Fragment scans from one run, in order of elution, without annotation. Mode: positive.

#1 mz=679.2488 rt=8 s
337.1037   56
338.1073   12
365.1369   100
366.1393   29
454.9501   3
464.0961   3
526.9398   4
540.9136   4
582.0079   3
592.9124   3

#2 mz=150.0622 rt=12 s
82.0056   7
95.0471   9
105.9571   30
110.0018   51
115.9945   7
127.0000   10
128.0139   100
130.0148   12
136.0367   9
146.0292   57

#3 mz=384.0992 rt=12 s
149.0553   100
150.0606   24
225.0621   31
323.0848   17
341.0273   23
351.0236   45
355.1016   92
356.1028   24
361.0334   35
384.1041   87

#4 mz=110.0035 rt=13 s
82.0076   49
83.0092   4
86.9866   100
87.9803   4
96.9814   8
100.0179   86
104.9977   69
105.9871   3
106.9997   5
110.0040   46

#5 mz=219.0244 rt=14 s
90.9702   5
143.0385   5
149.0095   4
173.0428   3
182.9984   4
191.0358   11
195.0644   3
200.0403   13
201.0438   4
219.0226   100

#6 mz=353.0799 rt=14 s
173.0366   15
174.0450   7
191.0238   8
200.0393   12
203.0511   100
219.0207   14
263.0622   8
264.0746   30
272.0632   16
281.0740   13

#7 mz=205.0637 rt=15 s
112.0857   3
115.0304   3
130.0445   3
142.0442   4
153.0415   3
186.0339   3
186.1114   6
194.0412   3
203.0507   64
205.0634   100

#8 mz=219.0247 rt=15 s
118.0543   5
161.0216   5
186.1100   17
188.9950   5
200.0447   9
200.1217   4
201.0798   5
209.0463   5
217.0649   5
219.0243   100

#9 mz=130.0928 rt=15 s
84.0379   13
84.0742   7
108.0638   2
112.0814   73
113.0849   6
120.0183   2
128.0197   3
130.0926   100

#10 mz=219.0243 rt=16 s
153.0390   12
160.0956   9
167.0346   9
172.0913   12
183.0016   9
186.1149   11
200.0365   16
200.1251   10
201.0842   9
219.0254   100

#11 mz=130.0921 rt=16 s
84.0375   39
84.0738   3
85.0419   5
88.0745   2
89.9036   2
111.0418   2
112.0821   69
114.0527   2
128.0167   3
130.0924   100

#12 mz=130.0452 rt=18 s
84.0377   45
84.0732   7
87.0040   2
97.0234   2
98.0067   2
106.0037   1
112.0824   47
117.0155   1
128.0182   1
130.0453   100

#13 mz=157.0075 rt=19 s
108.9996   10
110.0652   8
112.0402   9
119.1445   10
132.9773   8
138.0242   9
138.9986   13
139.0299   12
147.0381   11
157.0084   100

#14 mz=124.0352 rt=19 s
105.0284   7
106.0244   11
124.0344   100

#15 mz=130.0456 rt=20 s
84.0379   51
84.0751   2
85.0228   1
112.0815   10
130.0455   100

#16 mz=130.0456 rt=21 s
84.0382   49
85.0410   2
86.0876   2
112.0813   2
130.0457   100

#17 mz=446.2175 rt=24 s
86.0901   36
125.0187   3
132.0974   100
133.1016   15
136.0645   3
149.0568   13
231.1703   3
234.0803   5
237.0498   3
338.0966   3

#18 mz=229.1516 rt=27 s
89.0537   2
135.9437   3
142.0472   3
142.0847   6
149.0551   13
182.0660   2
184.0594   4
200.0324   2
227.0945   3
229.1530   100

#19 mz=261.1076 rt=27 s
85.0259   6
100.0737   6
132.0971   13
146.0477   6
180.0665   6
190.9900   8
195.0732   8
200.0925   8
224.0466   13
261.1096   100

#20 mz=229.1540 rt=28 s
142.0918   3
149.0559   9
184.0564   7
189.0029   2
193.1203   3
202.0011   2
211.0594   3
211.0923   8
214.0400   3
229.1529   100

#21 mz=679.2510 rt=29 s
149.0499   5
176.0272   5
336.0976   6
337.1029   59
338.1102   12
355.0335   5
359.0596   7
365.1371   100
366.1390   18
516.0455   5

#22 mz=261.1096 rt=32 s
174.9596   10
181.0959   9
183.0239   11
190.0405   12
193.0435   12
221.9894   10
230.0182   15
243.0716   10
246.1365   14
261.1103   100

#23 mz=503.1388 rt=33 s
222.0777   7
231.0457   7
251.9951   7
260.0670   8
261.1100   10
271.0403   9
287.0092   7
340.0863   8
341.0814   41
503.1361   100

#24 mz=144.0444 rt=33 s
98.0548   13
99.0399   16
105.0151   7
125.0630   9
126.0182   10
127.0357   23
132.0322   12
138.0402   8
140.0162   7
144.0451   100

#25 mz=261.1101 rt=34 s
141.0820   11
145.0060   6
154.0909   7
201.0257   7
203.0733   7
211.0106   7
214.0821   6
217.0672   12
255.0778   7
261.1072   100

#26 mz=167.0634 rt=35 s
84.9522   16
107.0580   10
120.0752   100
121.0809   14
125.0105   7
132.0171   7
133.0305   7
149.0569   16
152.0369   12
167.0628   16

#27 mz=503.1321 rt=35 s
167.0760   8
279.1256   8
341.0795   14
341.1008   15
342.0887   18
387.0677   10
405.1078   7
422.1494   8
456.9598   7
503.1350   100

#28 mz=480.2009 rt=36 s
85.0204   8
120.0768   35
149.0544   16
166.0841   100
167.0869   18
241.1182   8
297.0475   7
337.1055   30
355.0946   7
421.0970   7

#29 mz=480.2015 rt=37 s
120.0756   32
156.9666   7
166.0600   9
166.0842   100
167.0823   11
266.0980   7
294.0069   8
337.1067   30
338.1196   17
415.0363   8

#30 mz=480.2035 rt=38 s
120.0765   32
121.0783   12
123.0522   5
166.0457   7
166.0831   100
167.0842   16
337.1045   25
338.1102   5
339.0721   5
366.1461   5

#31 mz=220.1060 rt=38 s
96.0557   7
141.0483   9
173.1293   7
176.1135   100
177.1203   7
183.0210   9
184.0430   7
199.0293   7
200.0819   6
220.1055   48

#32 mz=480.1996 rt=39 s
120.0758   19
166.0549   5
166.0835   100
167.0877   5
239.0952   4
298.0068   5
337.1066   18
338.1198   4
436.5284   4
455.8625   6

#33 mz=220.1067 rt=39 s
95.0538   14
130.0209   9
173.1272   6
176.1140   100
177.1153   8
197.0053   7
198.9807   6
205.0670   9
209.0611   14
220.1064   25

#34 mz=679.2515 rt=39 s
337.1060   92
338.1035   25
361.1613   7
365.1361   100
365.1788   20
365.7314   7
366.1388   33
405.0260   9
416.9876   10
640.9893   10

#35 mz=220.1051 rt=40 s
94.0607   11
126.0293   6
128.0366   8
136.9286   6
172.9988   6
176.1155   100
177.1263   8
202.1043   10
209.0587   9
220.1079   18

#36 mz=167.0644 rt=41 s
120.0756   100
121.0794   14
149.0511   3
167.0642   19

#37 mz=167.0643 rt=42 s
84.9537   6
105.0288   4
107.0312   3
107.0443   5
107.0795   3
120.0769   100
121.0795   10
130.9901   3
148.0764   6
167.0639   36

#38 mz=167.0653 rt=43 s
105.0298   16
120.0766   100
121.0774   12
123.0784   6
124.0004   8
125.9828   9
152.0385   7
163.0224   9
164.0478   6
167.0634   74

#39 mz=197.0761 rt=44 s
105.0284   11
136.1117   12
144.9649   9
158.0547   7
166.0447   8
172.9380   9
180.1099   14
181.0452   7
187.0775   12
197.0757   100

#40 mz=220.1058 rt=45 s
159.0736   6
175.0797   13
176.0484   6
176.1148   100
177.1158   7
190.9526   6
190.9772   7
204.0525   6
205.0393   7
220.1078   18

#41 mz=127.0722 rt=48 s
81.0731   13
83.0414   15
85.0566   8
98.9807   7
99.0763   10
109.0602   7
112.0244   5
127.0720   100

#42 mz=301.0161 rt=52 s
157.0835   48
167.0607   9
186.0878   15
202.1056   7
219.0347   9
221.0574   100
222.0651   11
223.0505   19
299.1308   8
301.0136   21

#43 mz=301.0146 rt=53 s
157.0820   5
185.0756   8
186.0863   18
204.0316   5
221.0135   4
221.0580   100
222.0572   11
223.0518   15
299.1143   7
301.0165   12

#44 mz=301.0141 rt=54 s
157.0781   8
185.0778   7
186.0850   18
204.0299   7
206.0250   4
221.0567   100
222.0657   7
223.0565   14
285.0677   4
301.0179   9

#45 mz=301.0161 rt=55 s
157.0815   13
185.0775   17
186.0858   20
202.1032   8
211.0293   5
221.0557   100
222.0602   13
223.0530   27
251.0763   5
301.0172   35

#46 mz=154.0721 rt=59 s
105.0334   9
114.0381   6
116.0427   10
118.9971   5
119.0295   10
123.0319   5
131.9666   5
134.0590   8
136.0481   8
154.0727   100

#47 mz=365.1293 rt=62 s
157.0765   4
165.0869   3
185.0762   2
233.0760   18
238.0605   2
249.0541   2
262.1166   2
280.0596   2
305.0966   3
365.1347   100

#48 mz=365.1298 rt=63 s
205.0526   16
219.0557   15
231.0339   18
233.0759   100
285.0654   18
323.0859   15
329.0555   15
335.0919   16
349.1088   16
349.2795   14

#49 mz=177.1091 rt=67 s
97.0593   15
123.0798   11
130.9976   9
131.0812   5
141.0866   100
142.0901   11
147.0566   5
159.0941   5
165.0228   5
177.1082   7

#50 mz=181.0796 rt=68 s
85.9572   36
123.0369   35
135.0770   44
141.9517   62
145.0112   35
145.0941   44
157.9679   56
158.9036   44
159.9666   100
171.0726   65

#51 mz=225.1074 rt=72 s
113.0543   9
125.0527   9
130.9624   7
136.9332   11
139.0449   8
157.0446   7
166.0794   8
167.0507   7
171.0371   11
225.1084   100

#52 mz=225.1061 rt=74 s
106.0329   8
107.0356   7
125.9591   8
127.1045   14
149.0548   7
153.0251   8
172.9499   7
188.0359   9
206.0704   16
225.1068   100

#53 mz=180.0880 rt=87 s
113.8572   6
125.0907   9
127.0492   4
145.0157   4
148.0512   6
151.0637   6
155.0349   8
171.0833   100
174.9816   4
180.0873   73

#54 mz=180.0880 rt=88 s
119.0358   5
125.0929   8
143.0383   5
143.1032   13
155.9707   5
162.0780   12
164.0513   4
171.0835   100
172.0880   4
180.0881   59

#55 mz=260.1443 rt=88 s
86.0908   7
125.0906   8
143.1028   24
153.0718   6
155.0441   7
161.9479   6
171.0818   72
172.0826   11
180.0866   100
243.0244   13

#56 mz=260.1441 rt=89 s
125.0945   14
143.1028   21
163.9736   5
171.0819   56
172.0822   6
180.0889   100
181.1040   5
217.0662   6
231.0862   6
235.0822   7

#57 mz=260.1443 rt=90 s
125.0877   4
132.0954   4
143.1025   19
171.0840   58
180.0599   4
180.0869   100
199.0708   6
217.0725   18
235.8735   4
243.0238   6

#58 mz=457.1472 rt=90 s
217.0698   21
279.0251   11
280.0248   12
297.0360   85
297.1352   15
299.0388   10
299.1431   11
315.0471   100
316.0434   17
457.1536   10

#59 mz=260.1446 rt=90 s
125.0903   7
143.1026   19
171.0835   47
172.0864   6
180.0878   100
181.0895   9
217.0759   10
220.0063   3
235.0794   5
243.0339   6

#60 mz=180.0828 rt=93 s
93.0634   5
107.0797   5
118.0436   9
125.0889   9
125.1078   5
143.1039   15
144.1057   7
145.0146   5
162.0796   15
171.0828   100

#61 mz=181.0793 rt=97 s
83.0411   9
121.0993   9
126.0466   11
139.9549   10
147.9854   14
157.0327   12
157.0747   18
159.9645   20
171.0860   14
181.0787   100

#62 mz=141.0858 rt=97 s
85.0589   12
90.9416   12
97.0596   100
97.0966   14
100.0295   12
118.0418   63
123.0763   13
125.0920   47
127.0463   21
141.0870   86

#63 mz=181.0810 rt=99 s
124.0429   2
134.9320   2
140.9494   3
141.9541   5
151.0339   4
159.0829   2
159.9652   11
165.0846   6
171.0839   4
181.0809   100

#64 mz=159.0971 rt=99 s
97.0602   18
106.9861   5
116.9738   10
118.9409   6
126.9956   12
135.9420   5
138.0317   7
141.0873   100
159.0977   7

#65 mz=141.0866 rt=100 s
97.0589   100
97.0966   7
107.0787   8
118.0419   27
123.0702   8
127.0464   13
129.9756   5
138.0285   9
139.0569   7
141.0891   26

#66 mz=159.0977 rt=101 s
79.0520   5
81.0634   4
85.0226   4
96.9711   4
97.0577   21
106.9848   5
123.0750   12
124.9974   9
141.0865   100
159.0946   6

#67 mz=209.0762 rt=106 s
105.0290   27
122.0580   7
123.0878   8
149.0559   100
162.0224   10
166.0520   6
169.0849   7
177.1031   8
193.9972   10
209.0744   52

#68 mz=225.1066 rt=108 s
141.9573   8
160.0562   10
161.0958   9
162.0566   9
168.9916   9
179.0786   10
185.9825   8
191.9349   9
203.0519   14
225.1082   100

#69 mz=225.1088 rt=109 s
108.0647   6
152.9395   8
159.9626   7
165.0653   8
166.0834   7
177.9387   7
194.7789   7
200.9676   14
209.1550   12
225.1067   100

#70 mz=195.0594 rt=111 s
128.0148   5
135.0379   5
152.0597   9
153.0238   6
159.0997   6
176.0191   9
177.0853   6
177.1107   5
191.0718   7
195.0602   100

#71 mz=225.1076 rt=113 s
105.0318   9
111.0415   8
112.0846   8
139.0715   12
147.1121   9
200.9651   9
203.0589   15
204.0418   7
207.0654   9
225.1058   100

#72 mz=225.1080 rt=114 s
111.0778   9
127.0362   8
141.9525   7
155.0632   8
158.9979   6
207.0960   12
209.1390   6
209.1870   8
212.0591   9
225.1089   100

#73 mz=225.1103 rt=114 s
101.0501   5
121.0589   5
147.0411   5
154.9382   4
182.9115   4
192.0428   6
192.0638   5
193.0107   4
200.9449   4
225.1086   100

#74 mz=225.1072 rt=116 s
123.1137   3
125.0896   5
139.1053   5
181.0812   5
185.1489   4
195.0288   4
200.9668   4
207.1356   4
215.0868   5
225.1079   100

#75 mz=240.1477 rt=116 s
89.0519   51
123.0437   14
133.0822   100
151.0900   14
163.0734   78
164.0746   21
197.0795   15
203.1065   13
225.0655   13
240.1467   17

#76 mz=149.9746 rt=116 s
105.0298   10
106.0317   7
115.0070   5
121.0606   5
122.0146   4
149.9742   100

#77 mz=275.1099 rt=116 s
148.9483   9
155.0665   9
162.9695   7
172.0565   8
180.0337   9
210.0832   10
218.9296   7
231.0336   8
259.0128   8
275.1105   100

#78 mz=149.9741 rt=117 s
81.0631   3
103.0620   3
105.0266   4
113.9564   6
119.0432   3
132.0389   2
134.9512   2
149.9745   100

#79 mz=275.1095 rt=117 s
142.0792   9
157.0475   12
202.0761   10
219.0898   10
233.0335   11
237.1265   10
243.0836   12
256.0520   10
258.1674   11
275.1096   100

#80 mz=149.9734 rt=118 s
98.9976   2
105.0286   19
106.0290   3
109.0579   3
119.0805   2
123.0457   3
123.0642   4
128.0208   2
130.9958   3
149.9731   100

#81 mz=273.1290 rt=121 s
105.0274   8
139.0673   10
198.0815   9
200.0878   8
201.0433   7
215.0857   28
219.1150   8
242.0188   8
249.0327   8
273.1300   100

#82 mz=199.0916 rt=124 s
121.0976   7
138.0867   8
141.0858   7
155.1083   11
165.0848   11
174.9675   10
181.0833   24
182.0834   10
183.0938   18
199.0907   100

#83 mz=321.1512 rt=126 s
105.0314   6
139.0328   3
224.0567   3
232.0675   3
259.1163   4
293.0594   4
303.1410   46
304.1414   6
319.1311   19
321.1497   100

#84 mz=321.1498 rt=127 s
123.0743   5
125.0568   6
178.9983   6
187.0450   6
229.0878   5
255.0626   6
303.1403   67
304.1440   14
319.1318   10
321.1514   100

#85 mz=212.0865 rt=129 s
81.0229   8
105.0282   53
149.0558   100
150.0593   10
167.0651   17
170.0385   8
193.0862   16
195.0970   10
195.1261   7
200.9965   7

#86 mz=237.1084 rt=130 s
99.0370   11
133.0835   9
135.0746   6
144.0966   8
146.1600   7
147.0432   8
163.0778   12
219.0629   6
220.0546   8
237.1100   100

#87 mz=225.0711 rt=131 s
113.9395   12
123.0769   10
127.1052   9
147.1161   14
158.0546   11
173.1325   13
179.0987   10
179.1410   9
181.0776   10
225.0727   100

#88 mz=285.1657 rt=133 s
110.0534   4
133.0751   5
138.0868   5
152.0769   5
179.1736   5
220.0485   8
252.0458   5
275.0707   5
283.1427   15
285.1673   100

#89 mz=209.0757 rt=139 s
95.0415   7
99.0389   12
117.0870   9
135.0779   11
149.0352   7
149.0559   34
151.1035   7
169.1226   8
184.0937   7
209.0753   100

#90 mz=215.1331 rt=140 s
86.0540   8
111.0744   4
154.1185   6
155.1030   24
156.1112   5
165.0835   4
179.1051   4
181.0827   4
198.1473   16
215.1320   100

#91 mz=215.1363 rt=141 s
85.0343   2
95.0823   2
98.0536   2
139.0736   2
154.1219   3
155.1021   16
169.0852   2
193.0876   2
198.1471   3
215.1354   100

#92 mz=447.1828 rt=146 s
163.0559   3
237.0947   5
248.0894   4
265.1379   4
285.1267   15
286.1367   5
347.1551   4
444.1735   4
445.1798   4
447.1836   100

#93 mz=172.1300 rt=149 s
84.0484   9
97.0629   8
109.0964   18
119.0880   12
125.0884   10
125.9751   8
142.0599   9
154.1189   100
159.0603   8
172.1299   58

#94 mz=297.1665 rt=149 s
123.0473   4
135.0406   4
147.0689   4
209.1165   7
217.1142   3
222.1455   6
279.0915   4
295.1178   10
295.1500   10
297.1652   100

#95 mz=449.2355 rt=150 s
125.0991   3
193.0802   3
205.0768   3
207.0663   3
225.1064   3
237.1203   4
267.1544   4
391.1966   26
447.2035   4
449.2356   100

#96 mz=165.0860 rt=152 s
97.0946   7
107.0409   5
119.0785   5
120.0570   5
135.0528   4
137.0350   8
143.9942   7
145.0935   4
153.0493   7
165.0847   100

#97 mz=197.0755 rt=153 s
121.0614   8
123.0382   10
125.0894   9
135.1152   7
154.1199   9
159.0655   7
161.0922   13
179.1034   15
188.8167   10
197.0761   100

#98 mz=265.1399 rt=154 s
181.0868   2
191.0651   2
201.1306   3
204.0757   2
205.1198   2
207.0968   37
208.1014   7
245.0948   2
249.1115   11
265.1393   100

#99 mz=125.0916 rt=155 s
79.0497   6
81.0620   5
83.0827   5
97.0600   6
97.0952   10
107.0828   14
108.0834   6
123.1097   4
125.0908   100

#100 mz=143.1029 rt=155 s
79.0416   3
81.0643   2
83.0796   41
87.0396   3
97.0952   75
99.0381   3
107.0796   17
125.0484   2
125.0905   100
143.1011   49

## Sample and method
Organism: Homo sapiens
Instrument: maXis
This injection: clinical group: healthy; material: skin
Project: DrugMetabolism
